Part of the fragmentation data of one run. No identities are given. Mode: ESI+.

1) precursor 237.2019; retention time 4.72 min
m/z:
101.1001 107.9927 118.0738 149.9082 150.0918 159.0320 177.0661 177.9792 195.0044 207.1466 217.0721 219.0790
abundance:
18.64 2.85 100.00 6.24 2.19 10.59 6.86 2.03 15.23 2.40 4.86 3.92

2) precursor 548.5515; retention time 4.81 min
m/z:
160.8774 177.1281 205.0868 221.0132 223.1397 249.0951 265.0508 310.2119 327.1178 337.1217 397.0330 414.0649 415.3567 419.1544 420.1469 434.3689 459.2231 481.5530 487.1317 493.2426 495.7641 503.2251 504.2563 512.0684 512.4787 513.0308 513.1296 514.1752 529.7616 530.0380 530.5834 531.1992 531.5779 532.1255 533.0649 540.6606
abundance:
2.79 7.18 16.70 4.99 3.80 10.75 7.01 4.37 3.13 3.14 4.38 2.54 5.79 3.20 2.79 3.72 5.83 2.55 2.58 3.16 3.40 63.23 24.05 4.04 2.61 12.17 2.55 4.12 3.30 3.31 3.48 100.00 4.83 22.72 4.37 3.09

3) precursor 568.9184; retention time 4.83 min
m/z:
212.8676 230.0979 231.0203 320.0096 329.0583 330.1372 406.2093 438.1097 442.9948 457.7200 458.9867 491.0573 494.0282 502.7047 503.3105 504.6819 506.1026 508.1374 514.0220 514.7724 521.6688 522.1691 522.7128 527.9742 529.0784 531.0942 533.4381 542.4862 544.2264 549.2854 550.1930 550.6936 551.5016 551.9059 552.6445 559.0530
abundance:
6.95 100.00 10.86 5.74 17.63 5.65 5.75 4.60 4.47 5.25 4.19 5.83 4.39 7.88 9.27 8.02 6.50 5.41 4.88 7.62 5.41 4.17 10.11 4.16 4.10 9.61 4.17 8.31 4.60 21.13 7.30 4.07 6.24 5.61 6.15 4.19

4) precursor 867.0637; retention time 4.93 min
m/z:
394.2762 396.3854 412.3060 413.3086 414.3477 574.3104 704.4286 720.4178 721.3761 722.4167 723.2695 848.3538 849.5777 850.4554
abundance:
3.21 2.33 32.18 7.48 4.49 4.67 4.63 100.00 52.05 28.15 3.00 2.07 2.20 41.82

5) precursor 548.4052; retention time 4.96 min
m/z:
190.9470 204.9802 250.0904 321.1029 337.1470 415.3629 454.9936 455.7923 459.0843 470.0482 471.7579 486.9205 488.7910 498.0531 500.9631 501.8631 503.2183 504.1008 504.5872 508.9399 512.0476 513.1185 521.0409 524.8694 528.8519 529.1667 529.6154 529.9418 530.5596 530.7980 531.1252 531.2657 531.9023 532.2183 537.7233 541.7440
abundance:
7.20 13.64 6.57 9.04 8.95 9.11 6.24 7.95 8.97 6.26 7.06 11.61 6.43 6.30 6.30 9.66 56.20 6.45 8.54 7.42 6.33 13.71 11.20 7.58 7.56 15.77 8.74 24.52 7.71 25.24 100.00 15.08 23.44 25.42 19.29 6.34

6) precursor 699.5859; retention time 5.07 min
m/z:
256.8968 609.9700 626.8636 639.7979 665.2817 679.4592 679.8087 680.8110 680.9766 681.7861 682.7854
abundance:
2.21 3.50 2.13 2.51 2.16 2.67 66.55 18.76 2.76 100.00 18.24

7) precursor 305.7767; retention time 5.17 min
m/z:
229.9597 240.9430 241.9155 243.0744 274.9650 275.9305 277.0099 280.8234 281.7701 286.1898 286.9905 288.1524
abundance:
2.48 10.55 2.73 2.77 100.00 15.53 22.12 7.27 2.12 4.40 9.79 3.40

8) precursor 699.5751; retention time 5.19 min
m/z:
389.1158 393.8511 454.1441 526.3698 527.9125 554.2822 563.1594 569.9324 598.7133 599.1740 602.1783 608.0382 608.9453 611.0716 611.9606 623.3711 638.2866 639.6580 651.7313 652.6530 653.0391 653.6697 661.9605 663.2838 663.6823 664.0812 665.1306 676.0231 679.8512 680.7809 681.1859 681.4835 681.7729 682.1450 682.3907 682.8044
abundance:
13.64 17.43 15.32 25.12 19.07 28.59 16.16 22.12 13.04 13.26 12.54 13.20 13.17 24.39 18.38 18.15 19.40 33.33 17.86 20.84 36.11 13.82 13.75 19.43 30.59 16.36 13.93 15.99 99.51 65.23 16.26 25.51 100.00 21.44 17.91 71.44

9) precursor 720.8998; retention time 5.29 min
m/z:
380.2846 381.3763 394.2983 396.3482 412.3263 413.3098 414.2822 415.3073 574.2940 575.3049 576.2847 577.2932 704.4566
abundance:
6.11 3.65 12.57 5.17 49.34 14.78 7.86 3.75 100.00 43.43 22.94 6.38 5.54

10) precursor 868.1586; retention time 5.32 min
m/z:
394.3098 412.3503 413.3193 414.3565 720.4453 721.4084 722.3987 723.3887 850.4811 851.5483 866.4440
abundance:
3.71 20.83 9.55 6.57 56.25 35.72 29.88 7.84 12.99 7.35 100.00

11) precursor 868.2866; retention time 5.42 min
m/z:
396.2482 398.3727 412.3436 414.3322 415.3675 576.3294 577.3118 720.5105 721.4992 722.4272 723.3956 724.3919 866.4590
abundance:
2.49 2.94 3.67 25.15 5.15 4.50 2.28 8.45 5.59 100.00 40.28 8.27 24.83

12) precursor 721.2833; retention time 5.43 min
m/z:
380.3414 394.3068 396.3074 412.2782 413.3162 414.3185 415.3340 574.3060 575.2651 576.3365 577.3204 704.3415 704.5267 705.4561 712.3033
abundance:
4.12 8.83 5.19 25.10 9.65 58.15 15.43 36.38 21.68 100.00 39.75 6.05 3.25 2.49 3.67

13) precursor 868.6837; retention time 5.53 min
m/z:
378.3125 379.4451 396.3275 398.2880 412.2989 414.3263 415.3517 576.3767 577.3747 720.3858 721.4313 722.4171 723.3765 724.3612 850.4342 851.4164 866.4470
abundance:
5.69 2.19 4.24 2.79 2.13 29.61 7.00 3.22 2.60 9.03 3.41 100.00 48.32 10.99 14.03 6.16 11.76

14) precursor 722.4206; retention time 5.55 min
m/z:
378.2667 379.3903 380.3598 396.2684 398.2830 412.2999 413.3123 414.3160 415.3228 558.2795 576.3412 577.3301 578.2465 704.3680 705.3951 706.3984 720.3613
abundance:
8.69 3.83 4.03 6.76 5.29 4.30 2.86 60.25 13.77 2.63 100.00 40.65 11.93 12.11 8.25 2.84 12.76

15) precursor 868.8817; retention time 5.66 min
m/z:
380.3210 381.3229 396.3271 398.3624 412.3528 413.3145 414.3200 415.3184 416.3635 576.3465 704.4138 705.4830 706.3946 720.4055 721.4227 722.4175 723.3967 724.4229 825.7728 848.4337 849.4603 850.4556 851.4603 852.4767 864.5217 866.4283
abundance:
10.27 5.62 6.26 3.39 2.93 2.12 25.39 3.30 3.04 5.22 5.15 2.06 6.08 12.62 11.79 100.00 38.94 27.91 6.26 3.88 3.02 60.01 29.44 14.62 2.57 71.04

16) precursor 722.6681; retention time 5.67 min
m/z:
253.2259 378.1031 378.3403 394.3288 396.1130 396.2767 397.1797 398.2769 412.3472 413.3159 414.3034 415.2745 416.3284 560.3535 561.5049 574.2633 575.3025 576.3264 577.3544 578.3302 579.8969 617.0696 621.6815 675.1503 675.7324 676.6489 694.0904 702.3957 702.8021 704.3793 705.3936 706.3171 720.3640
abundance:
2.29 2.35 4.59 5.24 4.02 3.23 2.76 12.10 4.41 2.34 56.84 6.71 3.18 6.68 3.11 4.84 3.86 60.50 23.19 5.48 3.27 2.17 2.19 2.75 3.36 2.19 2.41 3.92 2.56 100.00 51.51 11.18 24.21

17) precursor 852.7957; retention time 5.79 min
m/z:
380.3845 398.3339 399.3403 560.3304 561.3732 706.4661 707.3730 708.3928
abundance:
2.75 25.39 5.74 2.63 2.27 100.00 47.92 12.96

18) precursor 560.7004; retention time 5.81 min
m/z:
253.2088 366.3549 367.3141 380.3206 381.3010 384.3200 398.3095 399.3065 400.3684
abundance:
2.51 8.78 3.56 25.63 6.85 3.53 100.00 24.91 3.09

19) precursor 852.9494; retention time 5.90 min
m/z:
398.3208 399.3441 560.3279 706.4149 707.3565 708.3668
abundance:
20.42 5.12 3.15 100.00 39.26 9.49

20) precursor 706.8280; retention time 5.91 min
m/z:
366.2989 380.2870 398.3337 399.2929 560.3384 561.3737 562.3492 704.4213
abundance:
2.23 6.20 50.88 10.07 100.00 44.60 5.75 4.49

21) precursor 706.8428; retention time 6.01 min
m/z:
366.2583 380.3514 398.3126 399.3488 400.3551 560.3420 561.3427 562.3512 704.3287
abundance:
2.33 7.68 60.64 17.09 3.98 100.00 35.47 7.98 3.18

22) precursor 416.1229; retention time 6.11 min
m/z:
126.1654 133.0876 142.1421 145.1462 156.1173 159.0686 171.1243 173.1613 197.1624 209.0480 211.1298 212.0769 238.1669 249.1221 253.1419 254.2427 269.1659 270.0300 271.0594 281.0775 287.1360 293.0500 303.1080 358.2417 360.1000 370.1862 381.0666 389.2870 396.2172 397.1263 398.2148 399.1991 400.2523 412.3285 413.2627 414.3047
abundance:
4.13 3.41 2.43 4.32 2.24 2.45 3.98 5.09 5.29 2.37 5.14 2.64 3.82 2.47 12.76 4.56 2.79 5.30 2.52 3.71 2.32 2.32 2.43 2.44 11.76 3.41 3.34 3.27 12.81 38.84 22.92 13.96 2.20 13.79 7.15 100.00

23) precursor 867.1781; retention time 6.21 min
m/z:
394.3337 398.3444 412.3640 413.3477 414.3614 574.3417 575.3455 706.3949 720.4410 721.4323 722.4114 723.4312 836.4311 850.4734 864.5379
abundance:
4.08 3.40 25.05 6.17 2.47 2.31 2.05 7.51 100.00 57.52 24.27 3.22 5.74 11.97 5.21

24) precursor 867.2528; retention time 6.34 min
m/z:
251.1424 377.1802 378.3347 380.3055 395.2556 396.3631 398.3339 412.3815 413.2697 414.3018 560.3113 575.3827 635.1337 706.4401 707.3735 707.5296 720.4262 721.4018 722.4113 723.4102 748.6059 756.1157 764.0541 818.3617 818.7100 819.7811 822.4301 836.4083 837.4882 847.0707 847.6754 849.4453 850.4421 851.4152 864.4499 865.3830
abundance:
5.35 7.22 2.82 3.21 10.72 5.20 14.92 7.51 13.96 4.54 3.77 6.67 3.59 26.03 6.65 3.54 36.67 14.78 52.73 13.59 2.71 2.83 2.80 4.37 3.82 3.37 6.38 56.35 3.41 4.37 3.42 50.98 100.00 4.22 11.08 3.45

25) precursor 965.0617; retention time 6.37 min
m/z:
398.3908 704.3591 706.4338 707.4422 764.4199 765.4263 776.4625 777.3857 818.5220 819.4344 850.4958 851.4183 852.4788 853.4985 854.5098 920.5209 934.5234
abundance:
3.21 2.15 12.21 8.67 3.68 2.14 3.56 2.41 4.16 2.80 100.00 51.51 27.05 5.40 2.03 2.68 2.31

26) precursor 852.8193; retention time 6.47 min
m/z:
380.3543 398.3485 399.3277 560.3000 706.4055 707.3731 708.3842 850.5060
abundance:
2.19 19.46 8.37 2.60 100.00 49.73 10.28 3.94

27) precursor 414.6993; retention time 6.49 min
m/z:
118.1156 129.1467 142.1469 169.2045 195.0309 209.0609 229.0533 251.1699 262.7101 269.1124 270.0859 272.9610 282.1152 293.1949 295.2025 303.2469 313.9602 343.2717 350.8577 353.9496 355.3342 359.0219 359.9924 367.9905 369.9768 371.2356 379.2273 380.2408 386.2065 387.8355 395.1578 396.3297 397.0434 397.2673 398.2724 399.1795
abundance:
6.13 8.36 13.93 15.30 6.99 7.59 13.50 13.33 10.25 12.68 16.61 6.93 6.40 12.47 16.74 7.50 7.46 7.32 14.94 11.79 7.10 6.74 70.41 8.75 16.88 24.96 6.75 9.34 17.32 8.86 10.27 87.89 21.25 14.29 100.00 9.49

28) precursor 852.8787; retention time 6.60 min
m/z:
380.2638 398.2971 399.2753 560.3538 706.4140 707.4349 708.3915 850.3516
abundance:
2.32 16.55 3.96 2.43 100.00 37.33 9.48 2.68

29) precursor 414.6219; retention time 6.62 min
m/z:
145.0927 180.9659 230.2873 239.0842 263.1102 270.0370 283.0553 289.0328 297.9907 301.0728 301.3763 321.0216 322.9988 339.1451 353.2914 355.0864 360.0726 361.2667 367.8478 370.2232 372.0203 377.0779 378.8371 381.2055 386.2622 389.7260 391.1347 394.7680 395.1335 395.3432 395.7886 396.2445 396.9807 397.2638 398.2539 399.2004
abundance:
7.69 11.24 5.22 5.33 5.62 18.43 5.10 5.51 5.23 15.72 4.79 5.00 4.41 5.93 6.05 6.56 28.88 5.36 4.74 7.82 5.18 6.58 4.47 9.53 5.27 4.98 5.53 8.58 14.47 5.86 8.69 100.00 16.50 46.61 28.78 9.94

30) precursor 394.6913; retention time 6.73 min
m/z:
193.0620 199.0192 209.0693 236.9890 251.1704 255.0663 265.0767 267.1040 268.0663 268.2722 269.1123 274.0497 283.0889 293.1808 311.1166 319.9634 332.1789 335.1777 336.3872 337.0867 348.9549 350.1600 362.2057 365.8344 367.3044 369.8534 371.9948 375.1632 376.2751 376.7747 377.1568 377.3672 377.6776 378.1918 381.1644 391.7406
abundance:
12.92 17.35 22.28 15.75 40.33 23.13 12.72 20.87 31.96 15.38 40.45 13.40 13.46 14.20 16.30 17.07 18.04 35.89 13.43 14.43 17.63 14.97 14.76 12.93 12.72 15.31 12.88 97.71 89.16 20.74 100.00 13.37 15.00 49.24 19.34 13.66

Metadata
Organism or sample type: Fungi
MS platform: amaZon X
Preparation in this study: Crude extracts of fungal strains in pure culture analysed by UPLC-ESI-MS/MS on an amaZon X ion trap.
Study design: Crude extracts of many fungal strains isolated from plant root endosphere were profiled by UPLC-ESI-MS/MS for chemotaxonomy. Each run is a different strain in pure culture.
Material: crude extract of pure fungal culture
Setting: root endosphere isolate
Method: UPLC-ESI-MS/MS, amaZon X
Study: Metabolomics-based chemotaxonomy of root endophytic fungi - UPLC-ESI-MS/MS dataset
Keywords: Endophytes, Fungi
